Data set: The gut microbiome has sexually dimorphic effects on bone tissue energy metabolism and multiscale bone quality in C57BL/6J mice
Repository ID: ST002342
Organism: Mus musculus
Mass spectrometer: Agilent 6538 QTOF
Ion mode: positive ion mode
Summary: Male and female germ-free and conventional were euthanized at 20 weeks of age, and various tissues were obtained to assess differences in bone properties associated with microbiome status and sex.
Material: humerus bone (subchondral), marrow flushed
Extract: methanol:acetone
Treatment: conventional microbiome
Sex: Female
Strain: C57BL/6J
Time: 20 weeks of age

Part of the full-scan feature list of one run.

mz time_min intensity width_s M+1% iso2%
734.557 6.18 1.3e6 7 44 11
756.540 6.18 2.3e5 7 45 -
478.320 6.18 7.1e4 11 28 -
748.612 6.18 5.3e4 5 43 -
395.215 6.18 1.5e4 8 - -
394.745 6.18 1.2e4 5 - -
841.516 6.18 1.1e4 10 77 -
395.741 6.18 9.9e3 7 - -
730.529 6.18 9.5e3 8 - -
755.526 6.18 9.2e3 5 - -
812.543 6.18 9.1e3 7 - -
720.580 6.20 2.9e5 7 41 10
706.534 6.20 1.0e5 7 42 -
742.562 6.20 4.8e4 7 45 -
313.165 6.20 1.1e4 7 - -
728.509 6.23 2.3e4 7 - -
692.552 6.23 1.5e4 5 - -
538.293 6.29 3.8e4 7 53 -
427.292 6.34 8.8e3 8 - -
526.306 6.36 1.5e4 22 30 -
137.962 6.39 8.5e3 161 - -
133.928 6.41 2.0e4 105 - -
126.961 6.41 1.4e4 50 - -
100.953 6.43 5.2e4 106 - -
135.923 6.43 1.3e4 104 - -
120.907 6.50 8.4e3 67 - -
560.300 6.52 2.7e4 8 67 -
399.346 6.54 1.8e4 10 53 -
813.673 6.57 2.7e5 8 48 -
815.688 6.57 1.3e5 10 46 13
435.302 6.57 4.2e4 8 45 -
436.304 6.57 2.1e4 8 43 -
425.296 6.57 9.0e3 7 - -
811.661 6.59 1.6e5 7 51 -
835.654 6.59 6.9e4 8 51 -
833.645 6.59 4.3e4 7 - -
434.301 6.59 3.9e4 8 56 -
837.666 6.59 3.5e4 10 47 22
433.294 6.59 2.1e4 7 48 -
801.674 6.59 2.1e4 10 52 -
398.332 6.59 2.0e4 10 - -
785.646 6.59 1.1e4 8 - -
398.839 6.59 1.1e4 8 - -
787.655 6.61 1.1e5 11 49 13
809.641 6.61 3.2e4 8 48 -
385.328 6.61 1.7e4 7 55 -
422.296 6.61 9.3e3 5 - -
421.289 6.61 8.5e3 7 - -
759.633 6.63 4.2e4 10 54 -
731.601 6.68 1.1e5 7 46 13
753.577 6.68 3.2e4 7 50 -
357.294 6.68 1.4e4 7 - -
703.569 6.70 6.3e5 7 42 -
725.546 6.70 1.7e5 7 41 -
343.281 6.70 5.8e4 7 41 -
184.070 6.70 5.0e4 12 - -
264.262 6.70 2.6e4 8 - -
379.751 6.70 1.9e4 8 - -
381.243 6.70 1.9e4 5 - -
793.464 6.70 9.4e3 5 - -
730.529 6.70 9.0e3 5 - -
502.494 6.70 8.5e3 8 - -
379.243 6.73 4.0e4 8 - -
380.246 6.73 3.5e4 5 47 -
370.241 6.73 3.4e4 8 49 -
582.319 6.73 2.1e4 8 53 -
400.758 6.73 1.5e4 5 - -
399.756 6.73 1.3e4 7 - -
689.554 6.73 9.9e3 5 - -
701.551 6.73 9.2e3 5 - -
401.762 6.73 8.8e3 5 - -
719.563 6.77 1.8e4 7 - -
131.927 6.79 2.8e4 110 - -
102.951 6.79 9.2e3 133 - -
124.963 6.82 2.8e4 136 - -
126.961 6.86 1.4e4 74 - -
111.940 6.86 1.2e4 27 - -
480.338 6.88 2.1e4 5 - -
118.907 6.88 1.1e4 127 - -
568.330 6.91 1.1e5 11 34 -
590.311 6.91 3.8e4 11 38 -
570.346 6.91 1.2e4 11 - -
604.326 6.93 1.9e4 7 55 -
524.361 6.95 3.0e5 8 30 6
546.344 6.95 1.1e5 7 27 -
544.330 6.95 3.6e4 11 34 -
240.095 6.95 1.0e4 14 - -
562.318 6.95 9.4e3 5 - -
289.646 6.95 8.2e3 5 - -
522.348 6.98 6.3e4 7 28 -
281.658 6.98 2.5e4 7 30 -
542.311 7.00 1.5e4 10 - -
510.352 7.00 9.3e3 7 - -
496.331 7.02 5.6e5 7 27 5
518.318 7.02 1.8e5 7 26 26
104.104 7.02 1.3e5 18 6 -
314.027 7.02 1.5e4 10 - -
534.291 7.02 1.5e4 7 - -
596.257 7.02 9.9e3 5 - -
111.513 7.02 8.8e3 11 - -
267.642 7.04 5.3e4 8 29 -
312.021 7.04 2.9e4 12 - -
148.529 7.04 1.3e4 7 - -
580.281 7.04 9.6e3 7 - -
239.234 7.04 9.0e3 5 - -
494.319 7.07 9.0e3 8 - -
510.383 7.09 5.3e4 7 26 -
532.363 7.09 1.2e4 5 - -
274.669 7.09 1.2e4 7 - -
508.366 7.11 8.3e4 7 31 -
273.661 7.11 2.3e4 7 - -
530.351 7.11 2.1e4 7 - -
626.342 7.13 1.3e4 7 57 -
482.353 7.16 2.0e5 7 - -
504.336 7.16 4.6e4 7 25 -
506.353 7.16 1.8e4 5 - -
268.638 7.16 9.5e3 5 - -
260.656 7.18 4.5e4 7 28 -
126.965 7.18 1.2e4 18 - -
114.955 7.18 9.6e3 138 - -
220.100 7.18 9.0e3 23 - -
133.924 7.23 1.5e4 14 - -
111.943 7.25 8.9e3 19 - -
111.943 7.48 8.7e3 31 - -
214.915 7.50 1.9e4 83 - -
230.884 7.57 1.5e4 109 - -
114.914 7.66 9.9e3 72 - -
110.067 7.70 2.5e4 63 - -
188.914 7.72 2.4e4 95 - -
101.948 7.77 7.6e4 432 - -
115.975 7.86 8.4e3 157 - -
109.940 8.00 9.7e4 264 6 -
136.927 8.00 1.3e4 407 - -
138.097 8.04 2.6e4 12 - -
113.961 8.07 1.5e4 203 - -
122.961 8.41 9.3e4 263 - -
112.954 8.79 1.1e4 234 - -
138.097 8.95 2.3e4 10 11 -
104.104 9.25 2.9e5 10 6 -
118.919 9.25 2.2e4 20 - -
537.188 9.25 1.9e4 7 - -
184.070 9.25 1.9e4 11 - -
124.998 9.25 9.6e3 11 - -
135.919 9.25 8.7e3 10 - -
258.107 9.27 1.1e5 8 12 -
280.084 9.27 6.3e4 10 - -
138.101 9.27 2.1e4 67 - -
221.015 9.27 1.9e4 8 - -
138.101 10.22 1.7e4 120 - -
138.097 10.59 1.4e4 10 - -
138.101 12.63 1.1e4 33 14 -
138.097 13.06 9.7e3 14 - -
138.101 13.29 9.2e3 7 - -
138.097 13.38 9.9e3 27 - -
138.101 13.90 8.6e3 46 - -
106.001 17.62 7.0e4 436 - -
113.006 17.62 1.2e4 252 - -
194.932 18.15 1.1e4 289 - -
107.947 18.39 8.7e3 159 - -
131.999 18.42 2.2e4 292 - -
104.005 18.76 3.3e4 281 - -
113.961 18.85 1.5e4 212 - -
109.940 18.89 1.1e5 230 - -
122.961 18.96 1.1e5 230 - -
100.928 18.99 9.3e3 202 - -
100.953 18.99 8.4e3 257 - -
112.954 19.01 1.4e4 199 - -
141.953 19.03 1.0e4 46 - -
115.956 19.05 9.5e3 203 - -
140.956 19.14 1.0e4 287 - -
104.005 19.26 3.3e4 281 - -
141.953 19.83 8.6e3 18 - -
164.925 21.98 9.2e3 31 - -
107.965 22.10 4.7e4 30 - -
124.086 22.19 1.7e6 16 8 -
138.101 22.21 2.1e5 26 10 -
152.115 22.21 2.8e4 25 11 -
166.128 22.23 1.9e4 23 17 -
217.103 22.23 1.1e4 65 - -
147.087 22.28 1.2e4 34 - -
118.120 22.28 1.0e4 127 - -
184.887 22.30 8.5e3 15 - -
184.883 22.46 8.4e3 38 - -
243.936 22.50 1.3e4 53 - -
284.326 22.57 1.7e4 59 21 -
216.918 22.80 2.8e4 112 - -
218.915 22.80 9.3e3 108 - -
137.106 22.84 1.7e4 116 - -
200.950 22.87 1.3e4 91 - -
472.898 22.87 8.3e3 102 - -
362.924 22.89 1.6e4 26 - -
540.878 22.94 9.1e3 45 - -
420.882 23.03 9.2e3 112 - -
608.866 23.32 1.1e4 102 - -
540.887 23.39 8.5e3 63 - -
702.859 23.48 1.7e4 95 - -
336.925 23.48 8.7e3 67 - -
692.827 23.50 8.4e3 98 - -
137.110 23.62 1.3e4 10 - -
498.891 23.68 1.9e4 38 - -
217.097 24.41 8.5e3 18 - -
